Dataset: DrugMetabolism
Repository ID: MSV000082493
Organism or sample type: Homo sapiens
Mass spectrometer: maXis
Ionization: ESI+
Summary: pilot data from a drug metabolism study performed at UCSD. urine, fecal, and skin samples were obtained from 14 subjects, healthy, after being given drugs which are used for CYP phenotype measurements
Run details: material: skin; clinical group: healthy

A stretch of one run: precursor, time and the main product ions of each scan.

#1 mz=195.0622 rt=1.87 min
x=195.0653 y=100
x=186.0528 y=11
x=135.0331 y=9
x=105.0394 y=8
x=141.0482 y=7
x=190.0011 y=6
x=125.0357 y=6
x=142.9684 y=6
x=185.0593 y=5
x=89.0430 y=5
x=89.0586 y=5
x=152.0557 y=5
x=168.9243 y=5
x=113.0539 y=5
x=188.9234 y=5
x=165.0944 y=4
x=99.0419 y=4

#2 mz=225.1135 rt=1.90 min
x=225.1106 y=100
x=207.0698 y=9
x=95.0806 y=7
x=165.1261 y=7
x=141.0861 y=7
x=147.1170 y=6
x=143.9301 y=5
x=161.1324 y=5
x=172.0945 y=5
x=184.9850 y=4

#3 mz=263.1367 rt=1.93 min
x=261.1296 y=100
x=263.1363 y=25
x=245.0139 y=11
x=216.9295 y=11
x=242.0686 y=10
x=183.1222 y=9
x=194.0326 y=9
x=139.0665 y=8
x=142.9394 y=8
x=221.0857 y=8
x=221.1452 y=8
x=244.1663 y=7
x=137.0569 y=6
x=164.9161 y=6
x=206.0036 y=6
x=87.0755 y=6

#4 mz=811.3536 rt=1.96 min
x=811.3560 y=100
x=536.2440 y=18
x=508.2591 y=12
x=164.9277 y=11
x=665.2806 y=11
x=565.1060 y=9
x=473.1983 y=8
x=358.0578 y=8
x=538.0472 y=8
x=757.6923 y=8
x=644.0317 y=8
x=339.1389 y=8
x=579.5494 y=8
x=486.0181 y=7
x=529.1316 y=7
x=481.1355 y=7
x=449.0329 y=6
x=580.1881 y=6
x=685.9481 y=6
x=115.0278 y=6
x=607.5494 y=6
x=163.0608 y=6

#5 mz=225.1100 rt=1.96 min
x=225.1080 y=100
x=217.0833 y=10
x=201.9948 y=8
x=172.9454 y=7
x=188.1041 y=6
x=128.9715 y=5
x=179.0680 y=5
x=194.0491 y=5
x=105.0326 y=5
x=184.9699 y=5
x=188.0641 y=5
x=147.9852 y=4
x=133.0575 y=4
x=159.0316 y=4
x=209.1548 y=4

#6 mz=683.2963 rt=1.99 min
x=683.2943 y=100
x=366.1439 y=24
x=365.1425 y=18
x=367.1378 y=15
x=239.1206 y=14
x=337.1139 y=13
x=285.1258 y=11
x=622.0196 y=10
x=503.9330 y=9
x=442.0019 y=9
x=487.1214 y=9
x=211.1042 y=8
x=351.1152 y=8
x=385.1732 y=8
x=353.0384 y=7
x=621.7593 y=7
x=445.9890 y=7
x=529.4304 y=7
x=142.0695 y=6
x=479.0380 y=6
x=491.2282 y=6
x=536.2521 y=6

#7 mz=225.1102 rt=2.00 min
x=225.1097 y=100
x=207.0955 y=10
x=161.9693 y=4
x=131.0819 y=4
x=217.1201 y=4
x=185.9828 y=4
x=195.9606 y=4
x=86.0932 y=4
x=219.1102 y=4
x=128.9488 y=3
x=195.0321 y=3
x=193.0927 y=3
x=109.0580 y=3
x=211.9990 y=3
x=215.1334 y=3
x=176.9956 y=3
x=178.9982 y=3
x=130.9996 y=2

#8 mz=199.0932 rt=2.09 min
x=199.0945 y=100
x=181.0861 y=42
x=183.1008 y=11
x=176.9698 y=9
x=166.0582 y=9
x=100.0844 y=4
x=163.0779 y=4
x=131.0500 y=4
x=165.0487 y=4
x=81.0667 y=3
x=99.0356 y=3
x=97.0587 y=3
x=121.0668 y=3
x=141.0836 y=3
x=174.9862 y=3
x=134.1013 y=2
x=137.9594 y=2
x=182.0900 y=2

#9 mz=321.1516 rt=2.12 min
x=321.1518 y=100
x=303.1431 y=44
x=317.1046 y=5
x=304.1397 y=5
x=288.1696 y=5
x=305.1577 y=5
x=188.1099 y=5
x=191.0641 y=4
x=205.0796 y=4
x=106.0344 y=4
x=303.1815 y=4
x=181.0868 y=4
x=270.0857 y=4
x=263.0734 y=3
x=167.0385 y=3
x=219.1044 y=3
x=251.0878 y=3
x=233.1459 y=3
x=305.0537 y=3
x=139.0375 y=3
x=319.1307 y=3
x=259.1299 y=3

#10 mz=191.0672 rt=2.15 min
x=144.0993 y=100
x=191.0686 y=26
x=147.1049 y=9
x=149.9488 y=8
x=167.9619 y=8
x=167.0527 y=7
x=180.0614 y=7
x=85.0577 y=6
x=109.0638 y=6
x=182.0294 y=6
x=97.0586 y=5
x=123.0842 y=5
x=135.0753 y=5
x=118.0825 y=5
x=155.1003 y=5
x=131.0857 y=4
x=145.1050 y=4

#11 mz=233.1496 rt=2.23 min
x=233.1489 y=100
x=211.0570 y=72
x=185.0761 y=17
x=103.0455 y=17
x=197.1284 y=17
x=105.0303 y=15
x=183.0603 y=13
x=155.0013 y=10
x=211.2611 y=9
x=154.1207 y=9
x=179.1341 y=9
x=85.0359 y=8
x=148.1085 y=8
x=170.0636 y=8
x=171.0965 y=8
x=205.0717 y=8
x=212.9393 y=8
x=222.0772 y=8
x=194.0756 y=8
x=87.0454 y=7
x=188.1302 y=7
x=220.0614 y=7

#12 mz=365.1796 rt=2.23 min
x=365.1763 y=100
x=347.1670 y=46
x=324.2002 y=11
x=348.1607 y=8
x=185.0772 y=7
x=323.6747 y=5
x=243.0639 y=5
x=218.0897 y=4
x=251.0671 y=4
x=293.0390 y=4
x=329.3963 y=4
x=212.0882 y=4
x=93.0651 y=3
x=249.0912 y=3
x=337.1282 y=3
x=175.0729 y=3
x=356.2415 y=3
x=173.0631 y=3
x=181.0749 y=3
x=203.1404 y=3
x=270.1220 y=3
x=347.1183 y=3

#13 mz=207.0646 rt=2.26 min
x=207.0647 y=100
x=175.0402 y=52
x=192.0407 y=11
x=147.0416 y=10
x=109.0988 y=5
x=119.0524 y=5
x=193.0756 y=4
x=120.0474 y=4
x=179.0726 y=4
x=121.0988 y=4
x=194.0235 y=4
x=194.9778 y=4
x=176.0379 y=4
x=93.0684 y=3
x=131.0486 y=3
x=165.0084 y=3
x=174.1192 y=3
x=151.0520 y=3
x=91.0496 y=3
x=123.0762 y=3
x=95.0486 y=3
x=111.0770 y=3

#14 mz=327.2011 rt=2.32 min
x=133.0831 y=100
x=89.0563 y=97
x=327.2057 y=69
x=325.1652 y=48
x=283.1754 y=21
x=325.1350 y=17
x=177.1115 y=14
x=307.1274 y=12
x=209.0747 y=12
x=245.1201 y=11
x=308.1217 y=10
x=282.1400 y=10
x=309.1711 y=10
x=315.0837 y=10
x=235.0808 y=9
x=190.0553 y=9
x=229.0717 y=9
x=295.1053 y=9
x=248.0569 y=8
x=310.2082 y=8
x=267.0867 y=8
x=240.1051 y=8

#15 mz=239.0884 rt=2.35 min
x=239.0866 y=100
x=205.1198 y=53
x=163.0737 y=30
x=223.1310 y=28
x=105.0301 y=26
x=221.1165 y=26
x=145.0980 y=19
x=201.0841 y=19
x=195.1059 y=18
x=119.0457 y=18
x=196.0749 y=17
x=115.0758 y=16
x=161.0915 y=16
x=153.0850 y=16
x=163.1010 y=16
x=99.0413 y=15
x=149.0945 y=15
x=181.1254 y=15
x=109.0748 y=15
x=180.0656 y=15
x=127.0702 y=14
x=230.1314 y=14

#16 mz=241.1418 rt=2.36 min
x=241.1403 y=100
x=126.0535 y=10
x=197.1268 y=9
x=223.1333 y=8
x=132.1035 y=8
x=99.0395 y=7
x=86.0868 y=5
x=153.0908 y=4
x=143.0930 y=4
x=222.1792 y=4
x=84.0399 y=4
x=239.0904 y=3
x=181.0863 y=3
x=201.1842 y=3
x=95.0372 y=3
x=181.1159 y=3
x=207.1365 y=3
x=137.0941 y=2
x=173.0275 y=2
x=177.1315 y=2
x=222.1238 y=2
x=230.0605 y=2

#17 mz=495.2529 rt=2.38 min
x=435.2219 y=100
x=251.1250 y=98
x=252.1285 y=20
x=436.2214 y=19
x=495.2518 y=17
x=267.1176 y=11
x=283.1507 y=10
x=281.1403 y=9
x=203.1387 y=8
x=209.0977 y=7
x=207.1358 y=7
x=386.1917 y=7
x=476.2402 y=6
x=241.1398 y=6
x=287.1010 y=5
x=492.5119 y=5
x=237.1042 y=5
x=415.2084 y=5
x=245.1846 y=5
x=265.1062 y=5
x=317.1462 y=5
x=251.2187 y=5

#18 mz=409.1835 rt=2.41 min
x=407.1891 y=100
x=409.1852 y=98
x=249.1120 y=26
x=223.0935 y=14
x=278.1607 y=9
x=349.1859 y=7
x=209.0703 y=6
x=261.0744 y=5
x=224.1067 y=5
x=391.2026 y=4

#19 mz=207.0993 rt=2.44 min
x=207.0977 y=100
x=149.0926 y=57
x=189.1254 y=28
x=133.0957 y=16
x=125.0876 y=13
x=149.0604 y=11
x=149.1247 y=11
x=145.1014 y=9
x=85.0606 y=9
x=158.0796 y=9
x=196.0606 y=9
x=165.0473 y=8
x=184.9656 y=8
x=129.0626 y=8
x=131.0826 y=8
x=109.0636 y=8
x=109.0988 y=8
x=137.0985 y=8
x=147.1158 y=8
x=188.0667 y=8
x=205.0910 y=7
x=118.0581 y=7

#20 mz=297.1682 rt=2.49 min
x=295.1195 y=100
x=195.0660 y=63
x=181.0534 y=53
x=173.1328 y=51
x=219.1313 y=51
x=288.0847 y=51
x=226.0447 y=49
x=241.0586 y=46
x=257.0846 y=46
x=105.0265 y=44
x=237.1059 y=44
x=243.0880 y=44
x=135.1317 y=42
x=170.0508 y=42
x=135.0786 y=41
x=93.0658 y=40
x=126.1074 y=40
x=195.1058 y=40
x=204.0705 y=40
x=153.0917 y=38
x=169.0862 y=38
x=252.1941 y=38

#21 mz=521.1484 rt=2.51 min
x=457.1511 y=100
x=521.1475 y=62
x=126.1248 y=61
x=459.1489 y=38
x=458.1519 y=24
x=281.1360 y=6
x=127.1274 y=6
x=460.1567 y=5

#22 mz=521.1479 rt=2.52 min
x=457.1506 y=100
x=126.1255 y=64
x=521.1489 y=56
x=459.1471 y=30
x=458.1581 y=16
x=281.1358 y=8
x=460.1515 y=6
x=127.1280 y=5
x=267.1212 y=5

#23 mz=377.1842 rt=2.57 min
x=126.1252 y=100
x=377.1867 y=66
x=127.1302 y=6
x=249.1853 y=6
x=266.0880 y=6
x=162.0578 y=5
x=149.0586 y=5
x=271.0999 y=4

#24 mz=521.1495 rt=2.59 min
x=457.1513 y=100
x=521.1484 y=55
x=126.1253 y=49
x=459.1499 y=34
x=458.1533 y=21
x=127.1272 y=4
x=460.1511 y=4

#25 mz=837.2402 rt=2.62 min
x=285.0208 y=100
x=287.0179 y=41
x=156.0091 y=17
x=286.0250 y=15
x=249.1118 y=10
x=267.1221 y=6

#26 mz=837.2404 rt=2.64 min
x=285.0214 y=100
x=287.0185 y=36
x=156.0082 y=14
x=286.0242 y=13
x=249.1100 y=9
x=267.1216 y=5
x=575.2100 y=5

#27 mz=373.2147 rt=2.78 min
x=211.1688 y=100
x=193.1582 y=28
x=135.1147 y=21
x=175.1458 y=16
x=212.1718 y=12
x=109.0971 y=8
x=137.0936 y=6
x=119.0834 y=5
x=194.1602 y=5

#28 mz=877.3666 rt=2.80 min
x=505.1541 y=100
x=507.1512 y=43
x=506.1580 y=24
x=395.2049 y=9
x=508.1525 y=7
x=501.2117 y=6
x=126.1257 y=6
x=457.1584 y=5

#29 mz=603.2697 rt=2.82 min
x=415.1634 y=100
x=263.0769 y=30
x=291.1215 y=23
x=245.0665 y=21
x=416.1718 y=19
x=227.0546 y=14
x=601.2043 y=12
x=307.1562 y=9
x=323.1437 y=9
x=97.0617 y=9
x=129.0589 y=9
x=275.0893 y=9
x=337.0974 y=9
x=321.1337 y=8
x=83.0368 y=8
x=209.0776 y=8
x=367.2136 y=8
x=413.7465 y=7
x=417.1623 y=7
x=601.2747 y=7
x=303.0926 y=7
x=365.1508 y=7

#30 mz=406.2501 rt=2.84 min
x=89.0563 y=100
x=155.0958 y=100
x=124.0811 y=67
x=133.0840 y=65
x=177.1141 y=61
x=221.1386 y=58
x=80.0549 y=46
x=146.0929 y=41
x=299.1146 y=35
x=199.1265 y=33
x=164.1015 y=29
x=168.1072 y=29
x=175.0951 y=28
x=206.0927 y=26
x=109.0606 y=25
x=111.0721 y=23
x=281.1029 y=23
x=404.1641 y=23
x=90.0510 y=22
x=290.1206 y=22
x=221.0363 y=20
x=326.1740 y=20

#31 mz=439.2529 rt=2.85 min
x=133.0845 y=100
x=177.1099 y=94
x=89.0553 y=85
x=437.2499 y=49
x=144.0744 y=46
x=188.1039 y=40
x=210.1178 y=33
x=166.0891 y=29
x=254.1433 y=19
x=232.1304 y=15
x=265.1371 y=15
x=267.1211 y=13
x=437.2152 y=13
x=117.0853 y=12
x=102.0639 y=11
x=303.1472 y=10
x=363.1768 y=10
x=155.0983 y=9
x=219.0743 y=9
x=243.1520 y=9
x=265.1705 y=9
x=341.2027 y=8

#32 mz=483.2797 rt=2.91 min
x=89.0558 y=100
x=133.0842 y=89
x=144.0744 y=70
x=166.0880 y=63
x=177.1124 y=50
x=188.1017 y=41
x=483.2741 y=39
x=481.2727 y=37
x=283.1544 y=36
x=481.2432 y=33
x=283.1768 y=24
x=254.1390 y=24
x=210.1118 y=22
x=221.1389 y=20
x=225.1482 y=17
x=232.1298 y=15
x=480.7571 y=13
x=472.2856 y=13
x=155.0954 y=13
x=325.1223 y=13
x=480.2508 y=12
x=196.1174 y=10

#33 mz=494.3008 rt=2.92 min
x=133.0834 y=100
x=89.0556 y=90
x=177.1113 y=66
x=155.0981 y=58
x=221.1379 y=40
x=199.1240 y=29
x=124.0811 y=23
x=146.0927 y=22
x=151.0378 y=20
x=80.0508 y=19
x=283.1471 y=19
x=102.0655 y=17
x=168.1060 y=14
x=491.2609 y=13
x=491.2432 y=13
x=164.1077 y=12
x=134.0878 y=12
x=492.2342 y=12
x=233.0780 y=12
x=123.0402 y=11
x=281.1412 y=11
x=491.7636 y=11

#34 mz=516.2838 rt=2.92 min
x=516.2828 y=100
x=211.1698 y=7
x=513.2718 y=6
x=513.7783 y=5
x=232.1312 y=5
x=133.0837 y=4
x=505.2967 y=4
x=309.1681 y=4
x=89.0559 y=4
x=166.0884 y=3
x=307.1497 y=3
x=177.1102 y=3
x=193.1580 y=3
x=188.1050 y=3
x=210.1173 y=2
x=505.7921 y=2
x=305.1418 y=2
x=514.2938 y=2
x=233.0831 y=2
x=276.1587 y=2
x=191.1408 y=2
x=514.2411 y=1

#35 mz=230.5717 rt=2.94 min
x=105.0297 y=100
x=215.0221 y=46
x=197.0122 y=41
x=179.0000 y=26
x=163.0269 y=23
x=149.0573 y=22
x=160.9890 y=16
x=225.0647 y=16
x=150.0612 y=16
x=207.0556 y=14
x=181.0362 y=12
x=145.0164 y=7
x=216.0263 y=6
x=106.0383 y=5

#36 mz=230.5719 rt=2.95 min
x=105.0298 y=100
x=215.0222 y=37
x=197.0111 y=30
x=150.0611 y=28
x=149.0580 y=28
x=207.0538 y=24
x=179.0006 y=22
x=181.0365 y=19
x=225.0639 y=16
x=163.0268 y=15
x=160.9908 y=8
x=106.0328 y=8
x=145.0160 y=6

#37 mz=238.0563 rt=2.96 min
x=105.0304 y=100
x=149.0583 y=82
x=212.9844 y=37
x=163.0723 y=19
x=200.9839 y=16
x=133.0990 y=13
x=182.9698 y=12
x=150.0624 y=10
x=161.0910 y=10
x=119.0830 y=10
x=95.0827 y=9
x=221.1163 y=8
x=221.1561 y=8
x=179.1100 y=8
x=151.1051 y=7
x=107.0376 y=7
x=219.1374 y=7
x=194.9740 y=6
x=191.1152 y=6
x=95.0419 y=6
x=210.9874 y=6
x=124.0444 y=6

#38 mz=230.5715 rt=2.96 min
x=105.0300 y=100
x=197.0131 y=42
x=215.0236 y=42
x=149.0576 y=23
x=163.0264 y=22
x=160.9888 y=19
x=179.0022 y=19
x=225.0644 y=18
x=150.0613 y=15
x=207.0512 y=14
x=145.0147 y=10
x=181.0369 y=10
x=106.0345 y=8
x=125.0933 y=6
x=107.0833 y=4
x=175.1496 y=4

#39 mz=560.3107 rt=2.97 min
x=560.3091 y=100
x=557.2980 y=7
x=349.1673 y=6
x=557.8220 y=5
x=133.0829 y=5
x=351.1768 y=5
x=233.0781 y=4
x=549.3154 y=4
x=351.2182 y=4
x=210.1170 y=3
x=188.1009 y=3
x=558.3146 y=3
x=349.1996 y=3
x=365.0206 y=2
x=549.8190 y=2
x=144.0769 y=2
x=166.0886 y=2
x=89.0551 y=2
x=347.0163 y=2
x=177.1074 y=1
x=476.1475 y=1
x=558.8019 y=1

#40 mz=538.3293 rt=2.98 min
x=133.0840 y=100
x=89.0560 y=70
x=155.0965 y=53
x=177.1123 y=43
x=207.0663 y=28
x=535.2922 y=26
x=536.2907 y=26
x=102.0639 y=25
x=199.1233 y=23
x=146.0925 y=21
x=233.0768 y=21
x=131.0674 y=18
x=357.1387 y=18
x=333.1636 y=17
x=345.1282 y=16
x=168.1082 y=15
x=80.0499 y=15
x=477.2425 y=15
x=124.0781 y=14
x=251.1616 y=14
x=293.1729 y=14
x=301.1131 y=13

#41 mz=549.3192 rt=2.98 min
x=337.1056 y=100
x=338.1086 y=14
x=233.0800 y=14
x=547.2159 y=12
x=133.0840 y=10
x=337.1652 y=8
x=337.1983 y=8
x=144.0735 y=7
x=177.1108 y=7
x=188.1036 y=6
x=339.1027 y=6
x=126.1240 y=5
x=549.3202 y=5
x=483.2139 y=5
x=232.1240 y=4
x=323.1967 y=4

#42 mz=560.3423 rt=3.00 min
x=133.0830 y=100
x=89.0551 y=77
x=177.1118 y=63
x=221.1415 y=43
x=337.1020 y=37
x=351.1777 y=37
x=349.1651 y=36
x=199.1225 y=30
x=349.2066 y=29
x=102.0645 y=28
x=124.0769 y=27
x=557.3030 y=23
x=351.2216 y=22
x=335.1829 y=22
x=155.0985 y=21
x=233.0820 y=17
x=87.0383 y=16
x=353.1910 y=15
x=239.1427 y=15
x=558.2968 y=15
x=188.1018 y=14
x=338.1109 y=14

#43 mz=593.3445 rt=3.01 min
x=89.0551 y=100
x=133.0826 y=83
x=188.1019 y=72
x=177.1129 y=57
x=166.0881 y=41
x=144.0767 y=40
x=254.1412 y=29
x=381.1851 y=26
x=232.1272 y=22
x=199.1270 y=21
x=337.1000 y=21
x=335.1835 y=19
x=591.3607 y=19
x=349.1793 y=18
x=221.1371 y=15
x=352.2101 y=15
x=207.0635 y=14
x=210.1210 y=14
x=590.3104 y=13
x=117.0869 y=13
x=241.1278 y=12
x=287.1233 y=12

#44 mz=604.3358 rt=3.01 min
x=604.3363 y=100
x=89.0556 y=13
x=133.0844 y=11
x=601.8397 y=8
x=177.1112 y=7
x=335.1813 y=7
x=601.3231 y=6
x=602.3534 y=6
x=155.0987 y=5
x=254.1434 y=4
x=144.0730 y=4
x=593.3432 y=4
x=602.8259 y=3
x=232.1285 y=3
x=395.2048 y=3
x=276.1476 y=2
x=221.1341 y=2
x=563.1533 y=2
x=365.1419 y=2
x=188.0988 y=2
x=223.1363 y=2
x=245.1563 y=2

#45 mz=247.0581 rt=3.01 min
x=189.0856 y=100
x=205.0846 y=79
x=150.0564 y=71
x=184.0632 y=69
x=188.0675 y=67
x=203.1767 y=63
x=181.0345 y=60
x=110.9655 y=58
x=220.0726 y=54
x=226.1017 y=54
x=122.1038 y=52
x=200.1027 y=52
x=203.1444 y=52
x=229.1048 y=52
x=193.1192 y=48
x=166.1561 y=44
x=171.0981 y=44
x=197.0015 y=44
x=199.0661 y=44
x=183.1029 y=42
x=149.0582 y=38
x=191.1189 y=33

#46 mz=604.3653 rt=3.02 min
x=177.1116 y=100
x=133.0835 y=85
x=89.0553 y=58
x=221.1384 y=49
x=199.1232 y=29
x=243.1532 y=26
x=155.0977 y=24
x=265.1677 y=14
x=166.0900 y=14
x=178.1141 y=13
x=102.0623 y=13
x=131.0698 y=12
x=601.3254 y=11
x=87.0399 y=10
x=365.1455 y=10
x=593.3440 y=10
x=277.1023 y=10
x=363.1766 y=8
x=601.8516 y=8
x=602.3623 y=8
x=107.0686 y=7
x=323.1851 y=7

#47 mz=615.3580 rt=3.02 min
x=133.0841 y=100
x=166.0870 y=83
x=177.1129 y=77
x=89.0557 y=59
x=232.1270 y=41
x=254.1424 y=36
x=210.1170 y=34
x=277.1082 y=33
x=144.0753 y=32
x=612.3401 y=28
x=221.1404 y=28
x=611.8285 y=27
x=188.1026 y=27
x=417.1487 y=26
x=613.3359 y=24
x=276.1573 y=23
x=613.2275 y=22
x=209.0765 y=20
x=87.0402 y=15
x=337.1056 y=14
x=353.1934 y=14
x=174.0874 y=13

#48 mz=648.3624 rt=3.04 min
x=648.3616 y=100
x=337.1050 y=10
x=144.0744 y=7
x=645.8754 y=7
x=133.0847 y=7
x=277.1060 y=5
x=177.1126 y=4
x=645.3470 y=3
x=646.3769 y=3
x=188.1023 y=3
x=291.1694 y=2
x=89.0553 y=2
x=445.2007 y=2
x=184.0733 y=2
x=232.1302 y=2
x=210.1147 y=2
x=335.1850 y=2
x=637.8693 y=2
x=352.2255 y=2
x=309.1725 y=2
x=637.3823 y=2
x=365.1284 y=2

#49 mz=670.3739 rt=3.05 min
x=670.3751 y=100
x=667.8840 y=12
x=668.3981 y=12
x=667.3658 y=7
x=659.3845 y=7
x=166.0875 y=6
x=133.0829 y=4
x=659.8900 y=4
x=177.1098 y=3
x=232.1302 y=3
x=181.1042 y=2
x=79.0507 y=2
x=298.1648 y=2
x=325.1975 y=2
x=341.1992 y=2
x=368.2069 y=2
x=169.0842 y=2
x=184.0773 y=2
x=265.1577 y=2
x=347.1282 y=2
x=367.2222 y=2
x=574.9323 y=2

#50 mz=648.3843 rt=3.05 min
x=133.0841 y=100
x=337.1048 y=78
x=177.1108 y=64
x=89.0578 y=42
x=221.1379 y=27
x=305.1341 y=25
x=199.1230 y=24
x=646.3672 y=22
x=97.0605 y=19
x=338.1113 y=18
x=645.3521 y=18
x=222.1445 y=18
x=243.1514 y=18
x=366.2184 y=17
x=637.3760 y=17
x=400.2380 y=15
x=83.0457 y=15
x=435.2444 y=14
x=645.8601 y=14
x=117.0892 y=14
x=181.0434 y=14
x=283.1848 y=14

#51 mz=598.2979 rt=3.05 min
x=184.0720 y=100
x=598.2993 y=56
x=595.3405 y=34
x=307.1683 y=25
x=349.1824 y=14
x=308.1841 y=14
x=596.3441 y=12
x=596.3142 y=12
x=295.1019 y=10
x=337.1038 y=10
x=185.0744 y=9
x=283.1717 y=8
x=185.1342 y=8
x=133.0484 y=7
x=277.1008 y=6
x=409.1911 y=6
x=318.1816 y=6
x=245.1315 y=6
x=382.2325 y=6
x=167.0737 y=6
x=367.1868 y=6
x=95.0829 y=5

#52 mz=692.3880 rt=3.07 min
x=692.3845 y=100
x=689.9057 y=11
x=690.4036 y=9
x=177.1155 y=8
x=166.0891 y=6
x=351.2121 y=6
x=133.0851 y=5
x=681.3937 y=5
x=689.3793 y=4
x=351.1783 y=4
x=188.0970 y=4
x=422.2621 y=4
x=89.0553 y=4
x=237.1484 y=3
x=307.1830 y=3
x=681.8979 y=3
x=337.1068 y=3
x=349.2054 y=3
x=352.2177 y=3
x=375.1828 y=3
x=636.1002 y=3
x=141.0886 y=3

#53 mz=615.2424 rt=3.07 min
x=615.2423 y=100
x=613.3624 y=10
x=337.0999 y=5
x=305.1375 y=4
x=453.2411 y=4
x=612.3327 y=4
x=91.0499 y=4
x=519.3063 y=4
x=207.0629 y=4
x=209.0821 y=4
x=431.2430 y=4
x=449.2113 y=3
x=574.0121 y=3
x=107.0462 y=3
x=263.0786 y=3
x=221.0574 y=3
x=316.0881 y=3
x=352.2059 y=3
x=564.3368 y=3
x=408.7017 y=3
x=416.1627 y=3
x=283.1754 y=3

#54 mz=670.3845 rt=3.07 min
x=89.0548 y=100
x=133.0824 y=83
x=177.1096 y=69
x=667.3430 y=58
x=146.0914 y=46
x=668.3889 y=45
x=166.0889 y=37
x=221.1123 y=35
x=367.1751 y=35
x=151.0756 y=34
x=265.1672 y=30
x=137.0606 y=29
x=381.1904 y=29
x=353.2363 y=27
x=333.2092 y=26
x=425.2564 y=26
x=163.0745 y=25
x=177.0924 y=25
x=243.1530 y=25
x=281.1519 y=25
x=285.1788 y=25
x=155.0966 y=25

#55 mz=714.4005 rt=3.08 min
x=714.3986 y=100
x=711.9171 y=7
x=711.3868 y=6
x=712.4257 y=5
x=89.0559 y=5
x=254.1429 y=4
x=232.1310 y=4
x=703.9136 y=4
x=83.0471 y=4
x=141.0892 y=4
x=351.2109 y=3
x=166.0915 y=3
x=195.0988 y=3
x=144.0751 y=3
x=179.1057 y=3
x=489.1805 y=3
x=321.1882 y=3
x=219.1428 y=3
x=157.1017 y=3
x=395.2330 y=3
x=129.0678 y=3
x=371.1101 y=3

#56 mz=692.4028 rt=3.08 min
x=177.1083 y=100
x=379.2088 y=92
x=548.3303 y=63
x=97.0597 y=61
x=81.0281 y=57
x=377.1864 y=57
x=323.1844 y=56
x=133.0866 y=53
x=125.0579 y=51
x=199.1290 y=50
x=283.1771 y=50
x=333.1714 y=50
x=689.8823 y=50
x=155.1034 y=49
x=365.1983 y=47
x=349.1852 y=46
x=329.8373 y=43
x=343.2010 y=42
x=133.0649 y=41
x=411.2589 y=41
x=315.1957 y=40
x=149.0943 y=38

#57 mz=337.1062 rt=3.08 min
x=337.1048 y=100
x=335.1843 y=23
x=255.1344 y=3
x=222.0599 y=2
x=247.1064 y=2
x=139.0753 y=2
x=155.1094 y=2
x=319.1895 y=2
x=165.0904 y=2
x=319.1645 y=2
x=137.0296 y=2
x=227.1163 y=2
x=315.3489 y=2
x=139.0381 y=2
x=163.0754 y=2
x=259.1707 y=2
x=267.1157 y=2
x=162.1266 y=1
x=241.1485 y=1
x=320.1626 y=1
x=99.0406 y=1
x=137.0585 y=1

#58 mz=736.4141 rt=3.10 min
x=736.4080 y=100
x=734.4303 y=10
x=633.7783 y=8
x=733.9501 y=7
x=81.0302 y=7
x=169.0923 y=7
x=193.1207 y=7
x=245.1550 y=7
x=289.1834 y=7
x=425.2126 y=6
x=677.7681 y=6
x=177.0861 y=6
x=360.2196 y=6
x=195.1131 y=6
x=374.2323 y=6
x=95.0817 y=6
x=206.1267 y=6
x=733.9113 y=6
x=702.6147 y=5
x=151.0705 y=5
x=272.1733 y=5
x=325.2184 y=5

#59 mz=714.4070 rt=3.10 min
x=714.4012 y=100
x=89.0551 y=23
x=133.0845 y=22
x=199.1259 y=14
x=399.1435 y=14
x=367.2107 y=13
x=711.9171 y=11
x=351.1933 y=11
x=124.0794 y=11
x=323.1843 y=10
x=381.1882 y=10
x=155.0861 y=10
x=177.1096 y=10
x=487.2878 y=10
x=383.2049 y=10
x=519.2956 y=10
x=580.2900 y=10
x=325.1075 y=9
x=345.1326 y=9
x=682.8897 y=9
x=443.2771 y=9
x=693.8106 y=9

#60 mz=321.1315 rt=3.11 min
x=321.1312 y=100
x=319.1192 y=7
x=319.1475 y=7
x=153.0952 y=5
x=109.0971 y=4
x=191.1398 y=4
x=319.1757 y=4
x=111.0756 y=4
x=305.1781 y=3
x=147.1181 y=3
x=121.1038 y=3
x=301.1890 y=3
x=141.0538 y=3
x=135.0490 y=3
x=277.1826 y=3
x=305.1402 y=3
x=233.0912 y=3
x=206.9998 y=3
x=269.1082 y=3
x=205.1040 y=3
x=228.0905 y=3
x=239.1007 y=3

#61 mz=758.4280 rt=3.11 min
x=758.4277 y=100
x=756.4502 y=11
x=275.1623 y=10
x=144.0800 y=7
x=755.9290 y=7
x=177.0876 y=7
x=337.1111 y=7
x=181.0996 y=7
x=755.9756 y=6
x=83.0453 y=6
x=391.1819 y=6
x=393.2504 y=6
x=407.2342 y=6
x=221.1211 y=6
x=456.2749 y=6
x=133.0944 y=5
x=193.1364 y=5
x=201.1278 y=5
x=239.1453 y=5
x=359.2133 y=5
x=143.0648 y=5
x=454.2992 y=5

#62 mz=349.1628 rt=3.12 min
x=349.1640 y=100
x=347.1828 y=33
x=276.1195 y=6
x=214.0516 y=6
x=293.1669 y=6
x=143.1081 y=5
x=291.1702 y=5
x=197.1254 y=5
x=319.1537 y=5
x=302.1378 y=4
x=313.1724 y=4
x=128.0699 y=4
x=178.0945 y=4
x=246.1001 y=4
x=223.1289 y=4
x=251.1362 y=4
x=331.2014 y=4
x=121.0348 y=4
x=280.0070 y=4
x=181.0450 y=4
x=113.0890 y=4
x=130.0853 y=4

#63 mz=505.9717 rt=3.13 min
x=126.1248 y=100
x=133.0828 y=32
x=457.1438 y=17
x=177.1110 y=16
x=124.0797 y=13
x=89.0567 y=13
x=199.1282 y=12
x=168.1070 y=11
x=146.0913 y=9
x=249.1458 y=8
x=335.1754 y=8
x=458.1534 y=8
x=503.2515 y=8
x=233.0790 y=7
x=175.0939 y=6
x=166.0902 y=6
x=504.2313 y=5
x=490.2414 y=5
x=179.1120 y=5
x=221.1394 y=5
x=277.1379 y=5
x=380.1327 y=5
